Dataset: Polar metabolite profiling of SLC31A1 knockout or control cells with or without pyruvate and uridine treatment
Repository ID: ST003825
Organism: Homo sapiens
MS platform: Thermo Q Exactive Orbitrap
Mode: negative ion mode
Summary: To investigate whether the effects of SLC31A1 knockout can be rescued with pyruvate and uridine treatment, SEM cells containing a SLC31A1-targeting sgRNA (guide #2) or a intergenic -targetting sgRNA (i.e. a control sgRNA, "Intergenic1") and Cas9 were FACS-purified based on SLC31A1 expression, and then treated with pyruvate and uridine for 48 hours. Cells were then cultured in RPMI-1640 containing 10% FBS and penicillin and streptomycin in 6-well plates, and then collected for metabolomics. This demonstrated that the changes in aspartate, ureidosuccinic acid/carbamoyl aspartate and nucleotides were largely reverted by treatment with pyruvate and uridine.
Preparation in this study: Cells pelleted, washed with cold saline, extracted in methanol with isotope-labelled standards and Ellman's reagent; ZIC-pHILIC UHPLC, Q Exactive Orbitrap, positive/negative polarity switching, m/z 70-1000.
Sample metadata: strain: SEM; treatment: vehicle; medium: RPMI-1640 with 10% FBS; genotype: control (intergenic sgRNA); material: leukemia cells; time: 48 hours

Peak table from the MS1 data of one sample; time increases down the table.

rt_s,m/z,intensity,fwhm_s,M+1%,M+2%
507,332.072,1.7e5,8,-,-
507,203.020,1.2e6,15,-,-
507,165.049,1.1e6,6,-,-
507,118.051,9.1e5,15,-,-
507,112.988,5.9e5,7,-,-
507,106.996,5.2e5,42,-,-
507,255.992,4.5e5,9,3,-
507,308.098,3.4e5,9,12,-
507,193.035,3.1e5,15,-,-
507,206.031,2.9e5,30,-,-
507,233.067,2.3e5,15,-,-
507,114.056,2.0e5,22,-,-
507,269.014,1.9e5,14,-,-
507,196.055,1.9e5,18,-,-
507,222.999,1.5e5,6,-,-
507,112.012,1.3e5,6,-,-
507,221.067,1.3e5,11,-,-
507,274.057,1.2e5,10,-,-
507,422.040,8.2e4,6,-,-
507,355.068,8.0e4,4,-,-
507,601.128,7.7e4,6,-,-
509,212.003,2.8e5,22,-,-
509,153.031,2.2e5,21,-,-
509,373.045,2.2e5,10,9,-
509,246.023,2.0e5,9,-,-
509,166.015,1.7e5,28,-,-
509,116.983,1.5e5,15,-,-
509,313.067,1.3e5,6,-,-
509,317.051,9.2e4,24,-,-
510,277.145,7.4e4,15,-,-
510,145.009,7.2e5,6,-,-
510,331.088,4.4e5,10,-,-
510,334.076,2.9e5,6,-,-
510,329.073,2.7e5,12,-,-
510,135.025,2.7e5,12,-,-
510,123.061,2.6e5,15,-,-
510,221.030,2.1e5,12,-,-
510,135.056,2.1e5,33,-,-
510,345.067,2.0e5,11,-,-
510,148.033,1.9e5,19,-,-
510,110.991,9.3e4,6,-,-
510,267.061,8.9e4,4,-,-
510,362.042,8.5e4,3,-,-
510,350.042,8.1e4,9,-,-
510,395.065,8.1e4,4,-,-
510,381.031,7.9e4,6,-,-
510,420.067,7.5e4,10,-,-
510,505.105,7.3e4,7,-,-
512,154.062,7.1e5,15,-,-
512,353.071,4.8e5,12,-,-
512,312.066,3.7e5,12,-,-
512,333.046,3.4e5,18,-,-
512,122.025,3.3e5,34,-,-
512,233.031,1.9e5,33,-,-
512,153.019,1.9e5,27,-,-
512,137.025,1.6e5,21,-,-
512,319.080,9.2e4,6,-,-
513,291.072,7.8e5,24,-,-
513,165.034,9.5e5,10,-,-
513,163.074,8.7e5,10,-,-
513,213.982,4.1e5,34,-,-
513,145.061,3.9e5,10,-,-
513,164.982,3.1e5,6,-,-
513,383.986,1.8e5,10,11,-
513,168.048,1.4e5,6,-,-
513,127.040,1.3e5,10,-,-
513,133.041,1.2e5,9,-,-
513,319.031,1.2e5,9,-,-
513,407.064,1.1e5,13,-,-
513,382.080,9.4e4,6,-,-
513,241.036,8.7e4,6,-,-
513,451.024,8.1e4,10,-,-
515,439.149,5.3e5,9,33,4
515,357.068,4.9e5,13,-,-
515,364.058,6.6e5,9,-,-
515,439.091,5.6e5,7,-,-
515,419.064,4.4e5,8,-,-
515,144.969,3.4e5,7,-,-
515,145.063,2.5e5,6,-,-
515,187.022,2.4e5,13,-,-
515,349.078,2.1e5,10,-,-
515,369.004,1.9e5,13,-,-
515,207.051,1.6e5,25,-,-
515,371.047,1.6e5,6,-,-
515,294.070,1.6e5,7,-,-
515,163.061,1.5e5,12,-,-
515,380.091,1.4e5,10,-,-
515,144.030,1.2e5,7,-,-
515,402.118,1.2e5,6,-,-
515,418.068,1.2e5,7,-,-
515,102.028,1.1e5,7,-,-
515,276.073,1.1e5,7,-,-
515,382.067,9.4e4,15,-,-
515,489.088,9.2e4,4,-,-
515,465.069,9.1e4,9,-,-
515,242.177,8.7e4,4,-,-
515,513.119,8.2e4,4,-,-
515,361.058,8.1e4,4,-,-
516,334.047,4.5e5,3,-,-
516,379.051,1.1e5,15,-,-
